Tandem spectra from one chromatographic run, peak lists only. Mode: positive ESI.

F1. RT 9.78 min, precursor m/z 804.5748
99.082:30 115.077:60 117.092:77 157.106:32 157.123:37 175.135:67 186.126:41 233.176:41 331.212:33 389.255:79 445.283:35 447.297:93 448.303:29 503.323:27 505.338:100 563.384:76 621.426:81 679.465:56 680.475:29 737.508:53 738.510:30 795.546:31

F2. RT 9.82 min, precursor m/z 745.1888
337.110:10 417.245:8 745.183:100

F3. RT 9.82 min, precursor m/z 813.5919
117.091:74 175.132:64 313.204:44 337.112:100 380.244:46 389.257:56 447.298:46 505.339:82 621.421:54 679.474:50 727.978:72 737.512:49 738.507:45

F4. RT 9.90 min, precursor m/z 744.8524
262.256:14 496.332:17 744.849:100

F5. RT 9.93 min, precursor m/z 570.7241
155.081:3 174.074:8 203.095:6 249.063:3 337.110:5 505.337:4 570.721:100

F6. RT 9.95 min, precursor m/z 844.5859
175.131:1 206.152:1 244.167:1 331.223:1 337.109:2 389.254:1 447.295:2 505.336:1 506.336:1 563.376:1 564.386:1 621.425:1 679.457:2 737.511:1 795.546:2 842.095:1 844.587:100

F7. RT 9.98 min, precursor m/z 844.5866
117.092:1 157.105:1 215.146:1 337.107:2 389.257:2 563.383:1 621.426:1 679.473:2 737.486:1 844.587:100

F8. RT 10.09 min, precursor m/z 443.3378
441.319:6 443.337:100

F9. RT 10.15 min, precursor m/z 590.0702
155.078:2 174.072:2 175.072:2 203.095:3 204.084:2 232.119:3 590.070:100

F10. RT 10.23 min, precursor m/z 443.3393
315.103:5 389.179:6 399.239:8 441.324:6 443.337:100

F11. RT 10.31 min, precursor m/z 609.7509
389.255:4 564.384:2 608.068:5 609.752:100

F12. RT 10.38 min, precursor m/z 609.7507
117.093:1 134.038:1 155.079:1 174.071:1 203.092:2 232.116:1 233.115:1 249.056:1 261.142:1 307.099:1 331.205:1 367.138:1 380.240:1 389.253:2 400.764:1 409.277:1 447.297:1 487.328:1 563.379:2 609.751:100

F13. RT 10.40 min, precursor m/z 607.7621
117.093:64 155.081:35 174.073:78 175.072:49 186.127:31 203.095:100 204.092:42 232.115:65 261.137:54 262.136:27 319.182:28 367.148:34 389.254:66 409.263:37 423.197:50 438.288:33 447.288:54 496.836:36 505.339:38 539.273:29 563.381:41 597.325:31

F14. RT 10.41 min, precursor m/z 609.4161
117.091:1 155.079:2 174.074:1 175.071:1 203.095:4 204.092:2 232.116:3 233.112:1 249.064:1 251.065:1 261.138:2 365.143:1 371.244:1 389.251:3 409.269:1 447.293:1 467.316:1 496.329:1 505.321:1 563.387:1 597.313:1 609.416:100

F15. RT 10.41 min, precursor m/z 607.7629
117.093:54 155.077:93 174.072:100 175.073:66 203.093:97 232.119:69 247.052:38 249.056:41 261.131:51 313.198:36 328.182:37 351.231:37 380.247:60 389.253:39 409.273:42 429.289:36 447.297:52 448.294:36 467.812:44 496.334:42 505.340:39 563.381:73

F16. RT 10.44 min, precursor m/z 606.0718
117.092:65 155.080:69 157.124:53 174.074:80 175.135:78 203.093:90 232.117:65 249.065:78 262.133:54 371.244:57 371.745:50 380.242:78 389.253:65 409.274:50 409.771:70 410.272:48 438.291:83 447.299:100 467.312:88 505.337:57 563.381:70 603.416:74

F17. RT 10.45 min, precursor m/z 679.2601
288.883:4 290.878:4 337.107:40 338.109:10 365.139:100 366.142:21 677.406:10

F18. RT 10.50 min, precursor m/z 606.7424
108.088:48 117.093:63 203.095:100 331.216:48 389.253:65 467.822:45

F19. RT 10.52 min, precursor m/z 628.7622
174.073:3 203.092:4 232.115:4 445.275:3 505.334:3 563.386:3 621.422:3 626.040:3 628.763:100

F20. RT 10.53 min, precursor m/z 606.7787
87.045:20 99.081:26 108.087:24 117.091:100 157.119:21 175.133:47 233.180:28

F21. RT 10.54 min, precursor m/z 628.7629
117.092:2 157.126:1 174.070:3 203.093:2 232.115:2 261.137:1 286.888:2 290.155:2 313.198:1 380.736:1 389.261:2 409.266:3 429.299:1 438.294:2 447.295:2 467.811:1 496.328:2 505.333:3 563.374:1 621.425:2 625.387:1 628.763:100

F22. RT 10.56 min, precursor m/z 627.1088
117.093:7 174.074:9 203.094:9 249.065:6 261.140:5 351.229:4 380.249:7 389.254:5 409.775:4 438.294:9 447.298:7 467.312:11 479.992:4 505.333:8 542.007:8 560.027:5 563.385:4 621.420:7 623.033:11 624.036:100 624.388:7 625.040:14

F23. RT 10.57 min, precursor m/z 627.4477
175.070:6 175.135:6 203.094:6 204.094:7 232.112:10 261.139:6 313.195:6 380.743:5 389.253:10 390.255:5 409.271:12 438.281:8 447.305:10 467.315:5 496.323:8 505.329:6 542.016:9 563.378:8 621.432:7 624.036:100 624.388:6 625.042:15

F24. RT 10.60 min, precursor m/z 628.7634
155.079:1 157.103:1 174.073:2 175.068:1 203.095:1 232.116:1 249.064:1 313.204:1 380.251:2 389.252:2 409.272:1 409.768:1 438.290:2 447.296:2 467.310:2 467.808:1 496.335:1 505.340:3 525.360:2 563.381:1 621.419:2 628.761:100

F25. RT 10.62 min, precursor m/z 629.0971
117.094:1 174.074:1 175.070:1 175.135:1 203.093:1 232.115:2 233.175:1 286.884:1 307.100:1 351.229:1 380.248:1 389.250:2 409.267:1 438.294:1 447.293:3 467.816:1 496.341:1 505.338:2 563.375:2 564.380:1 621.426:1 629.098:100

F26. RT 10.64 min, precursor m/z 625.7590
289.943:2 393.976:5 413.982:3 415.972:4 455.992:4 475.997:5 477.991:8 478.999:2 540.008:14 541.009:7 558.019:6 559.020:3 622.032:92 623.035:100 623.377:2 624.039:16

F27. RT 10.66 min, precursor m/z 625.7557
289.945:2 331.958:2 393.974:4 413.980:3 415.978:3 455.989:4 475.994:4 477.993:7 478.991:2 540.009:15 541.013:7 558.019:6 559.022:4 622.033:96 623.036:100 624.038:16

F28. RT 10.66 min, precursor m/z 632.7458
286.884:4 628.757:5 629.098:49 629.432:100 629.766:48 630.103:18 630.437:5

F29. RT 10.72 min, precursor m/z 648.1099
174.069:5 261.138:5 337.105:68 338.108:5 447.294:6 505.334:4 563.383:6 640.937:5 648.107:100

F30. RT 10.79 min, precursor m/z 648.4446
117.092:2 174.076:2 175.132:1 203.096:1 337.107:16 338.107:2 371.249:1 380.249:1 380.748:1 389.256:1 409.270:4 438.286:2 447.294:2 448.300:1 467.307:1 467.811:3 496.326:3 505.338:2 525.354:1 563.379:2 621.422:2 648.445:100

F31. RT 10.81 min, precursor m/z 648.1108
117.091:2 174.073:2 203.094:2 261.135:1 313.202:1 331.212:1 337.107:11 351.228:2 371.242:1 380.253:1 389.252:3 409.271:2 409.772:1 438.291:3 447.294:3 467.309:3 496.332:2 496.831:1 505.334:3 563.384:3 621.417:3 648.110:100

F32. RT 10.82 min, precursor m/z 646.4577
117.091:32 155.083:22 174.073:32 175.133:20 203.091:23 232.114:33 313.203:25 337.109:100 342.216:25 351.224:23 380.257:31 389.250:33 409.267:53 438.292:43 447.298:70 467.314:30 467.818:53 496.328:44 505.337:63 563.384:63 583.886:20 621.416:38

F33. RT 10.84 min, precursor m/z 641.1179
117.092:43 175.134:29 186.125:30 313.200:33 331.214:25 351.229:35 371.244:26 380.248:58 380.748:34 389.253:62 409.271:77 409.773:31 438.288:100 438.793:51 447.298:77 467.312:82 467.816:27 496.332:58 505.341:46 525.355:33 563.379:40 621.427:29

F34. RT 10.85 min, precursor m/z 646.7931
155.078:44 174.072:44 203.091:42 313.200:32 337.103:100 380.246:33 389.251:56 390.256:23 409.271:54 409.768:24 438.291:47 438.789:35 447.296:77 467.314:48 467.806:35 496.333:24 496.836:23 505.339:55 525.349:26 525.863:29 563.380:40 621.425:36

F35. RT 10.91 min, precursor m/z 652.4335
204.084:2 261.133:2 337.050:2 337.107:63 338.110:20 423.191:2 481.236:3 482.232:2 505.340:3 539.283:2 563.374:4 597.317:3 621.417:3 622.428:3 648.121:3 648.442:15 648.778:87 649.026:2 649.114:100 649.448:47 649.792:6 650.453:2

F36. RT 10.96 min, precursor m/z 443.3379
133.976:5 179.070:5 315.101:7 443.338:100

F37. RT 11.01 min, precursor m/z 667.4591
157.110:2 204.091:2 313.199:3 331.212:2 342.217:2 351.226:3 365.141:2 379.748:2 380.246:2 389.214:2 389.256:3 409.271:3 438.793:2 447.294:4 467.310:2 496.328:4 505.343:2 506.336:2 563.386:3 574.389:2 621.421:3 667.457:100

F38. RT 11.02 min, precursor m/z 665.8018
99.081:35 117.091:74 174.073:48 175.137:43 233.174:32 313.203:59 380.250:59 389.256:61 409.270:56 409.776:58 410.277:37 438.290:100 447.290:76 467.310:55 496.326:44 496.837:42 505.348:73 563.387:67 583.396:33 583.890:40 621.423:90 663.453:63

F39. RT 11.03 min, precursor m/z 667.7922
99.080:2 186.127:2 313.201:2 331.214:2 342.223:1 351.230:2 380.246:5 389.255:3 409.273:4 438.288:3 438.792:2 447.296:3 467.314:2 467.817:2 496.333:1 505.338:3 525.354:2 554.870:2 563.371:2 621.416:3 622.421:2 667.792:100

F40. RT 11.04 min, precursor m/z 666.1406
117.090:54 173.117:35 174.071:45 175.135:62 203.099:45 244.167:35 313.201:52 331.213:49 371.242:65 380.251:36 389.252:68 409.270:62 445.290:33 447.296:63 467.308:57 467.815:58 496.324:90 505.342:89 525.353:71 563.376:88 583.406:37 621.421:100

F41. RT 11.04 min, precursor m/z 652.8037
87.044:4 99.082:4 108.087:17 117.091:11 137.103:5 157.125:9 175.134:8 234.180:4 337.107:100 338.111:19 339.106:4 389.250:6 447.292:6 505.337:9 506.339:4 563.376:7 619.410:4 621.411:9 622.429:4 649.113:10 649.440:7 649.775:10

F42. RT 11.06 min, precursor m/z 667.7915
115.075:1 175.133:2 313.200:2 351.223:2 371.243:2 380.248:1 380.749:1 389.252:2 409.267:2 438.290:4 438.788:1 447.294:3 467.311:3 496.328:2 496.832:2 503.321:1 505.333:3 525.351:2 525.847:2 563.377:3 621.423:4 667.791:100

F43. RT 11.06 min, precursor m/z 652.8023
99.081:8 108.087:25 115.076:11 117.093:16 137.107:6 157.103:4 166.129:13 175.136:16 186.123:11 215.158:5 233.173:7 313.202:5 331.217:9 337.106:100 338.106:20 389.253:12 447.300:12 487.335:6 505.339:11 563.375:9 621.422:9 649.457:7

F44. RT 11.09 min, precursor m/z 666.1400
117.097:31 175.134:29 203.092:33 351.232:51 380.251:30 389.253:92 400.268:40 409.271:73 438.291:75 438.789:43 447.294:100 467.310:59 467.814:57 496.330:38 505.335:56 525.354:56 554.375:41 563.380:53 564.383:33 583.397:38 621.423:79 622.428:36

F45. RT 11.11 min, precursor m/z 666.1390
117.094:35 155.080:29 186.125:32 203.095:27 371.241:27 380.249:47 389.254:64 409.269:72 409.772:38 438.292:100 438.786:30 447.294:58 467.311:54 467.810:30 496.333:54 496.840:31 505.339:58 506.347:25 525.353:33 525.857:32 563.376:50 621.423:68

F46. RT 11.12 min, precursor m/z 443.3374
441.323:11 443.336:100

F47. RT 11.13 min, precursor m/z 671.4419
174.072:2 249.066:2 286.887:4 505.340:3 621.424:3 667.456:8 667.791:95 668.126:100 668.460:57 668.794:24 669.126:8 669.461:3

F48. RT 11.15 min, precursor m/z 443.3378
315.096:5 333.109:5 389.162:5 441.320:8 443.337:100

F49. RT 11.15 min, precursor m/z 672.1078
247.049:5 249.062:5 268.870:7 286.883:9 288.879:4 365.155:7 481.240:4 483.227:4 505.336:5 539.272:4 563.381:5 597.318:3 621.421:7 668.128:22 668.378:4 668.461:100 668.549:3 668.795:63 669.130:26 669.453:8 672.103:5

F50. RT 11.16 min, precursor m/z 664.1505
117.093:43 175.134:34 186.128:34 313.198:53 351.225:48 371.241:45 380.247:87 389.253:76 409.270:88 409.771:64 438.288:100 438.791:68 447.293:98 467.310:76 467.812:65 496.330:55 496.837:44 505.335:76 525.352:42 525.861:37 563.376:48 621.422:48

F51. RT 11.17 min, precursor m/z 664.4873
117.092:51 186.127:21 232.115:20 233.177:24 351.230:27 380.247:38 389.252:41 409.268:63 409.770:28 438.291:100 438.794:31 447.295:56 448.296:23 467.310:55 467.813:42 496.332:39 496.836:36 505.334:50 525.349:22 525.865:21 563.379:36 621.420:55

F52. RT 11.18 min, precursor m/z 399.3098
115.964:11 399.311:100

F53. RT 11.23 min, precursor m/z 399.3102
115.964:7 133.978:9 191.144:9 248.071:5 264.094:6 271.106:5 352.680:31 353.182:7 399.312:100

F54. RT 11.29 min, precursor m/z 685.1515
117.090:43 175.131:38 186.124:33 215.146:46 313.202:43 337.110:100 380.249:43 389.251:43 409.269:54 409.772:41 438.295:51 447.298:68 467.314:91 467.810:35 496.327:60 505.340:56 525.358:38 554.371:39 563.377:76 621.417:39 679.461:67 680.468:42

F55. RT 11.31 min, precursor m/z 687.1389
186.126:3 331.217:2 337.108:2 380.250:4 389.253:3 409.267:4 409.771:2 438.291:4 447.294:3 467.314:4 467.818:3 496.330:2 496.834:2 505.343:5 525.353:3 554.377:2 563.374:3 612.413:2 621.418:2 679.461:6 680.473:3 687.140:100

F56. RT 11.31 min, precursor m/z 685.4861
117.089:42 175.135:71 203.093:47 233.176:41 244.165:40 371.239:40 380.247:59 389.255:63 409.274:69 409.775:64 438.288:100 438.796:47 447.296:100 467.314:54 496.333:86 496.831:50 505.338:83 563.383:54 583.398:41 621.421:100 622.421:42 679.456:64

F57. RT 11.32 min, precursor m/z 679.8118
81.034:9 117.092:15 175.135:11 337.107:61 342.218:9 365.138:100 366.140:38 380.248:16 389.252:15 409.266:23 438.290:28 438.794:15 447.299:20 467.310:20 467.812:12 496.335:13 505.332:17 525.347:16 563.381:13 621.431:9 677.117:12 677.410:16

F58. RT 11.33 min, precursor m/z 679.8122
186.125:11 337.107:66 338.112:13 342.225:11 351.223:15 365.139:100 366.142:26 380.248:20 389.254:18 409.272:28 438.290:19 447.297:28 467.311:29 467.812:17 496.333:15 505.336:16 525.357:14 554.376:11 563.379:14 676.791:16 677.119:11 677.459:11

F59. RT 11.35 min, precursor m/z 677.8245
117.091:15 157.105:10 175.135:11 186.123:17 313.202:10 337.107:61 351.227:15 365.138:100 366.143:25 371.241:11 380.247:16 380.749:13 389.253:12 409.266:21 438.291:31 438.790:12 447.293:23 467.311:17 467.809:17 496.335:26 505.338:16 621.422:13

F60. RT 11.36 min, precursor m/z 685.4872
117.091:37 233.173:30 371.243:30 380.249:47 389.255:64 409.268:82 409.772:44 438.288:100 438.796:45 447.294:100 467.311:58 467.812:43 496.334:53 496.832:35 505.338:74 525.358:38 525.852:34 554.368:32 563.382:58 621.426:52 622.421:34 679.462:62

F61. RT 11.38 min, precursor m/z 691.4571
155.081:5 174.075:11 175.073:4 209.035:4 232.116:4 247.045:3 249.061:6 289.099:4 365.153:8 505.337:4 563.383:4 679.461:4 687.147:4 687.257:3 687.476:14 687.808:100 688.141:56 688.474:25 688.812:7

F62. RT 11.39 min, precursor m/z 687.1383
117.091:1 174.073:1 351.223:1 371.241:2 380.249:4 389.252:3 409.268:5 409.773:2 438.288:6 438.793:3 447.293:5 467.310:3 467.810:1 496.334:2 505.339:4 525.350:2 525.851:2 554.378:2 563.374:3 621.425:3 679.460:4 687.139:100

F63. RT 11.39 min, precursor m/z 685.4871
117.092:46 313.202:39 351.223:58 380.249:36 380.755:38 389.255:65 409.269:87 409.770:41 438.288:100 438.791:74 447.296:75 448.299:36 467.311:90 467.811:66 496.331:60 496.836:38 505.328:61 525.353:70 563.376:77 621.423:77 679.464:53 680.464:36

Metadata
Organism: Homo sapiens
Mass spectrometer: maXis
Preparation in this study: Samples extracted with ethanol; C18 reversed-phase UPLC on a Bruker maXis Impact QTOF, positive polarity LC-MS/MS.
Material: skin swab
Clinical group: healthy late preterm infant
Method: C18 RP-UPLC maXis Impact positive mode
Accession: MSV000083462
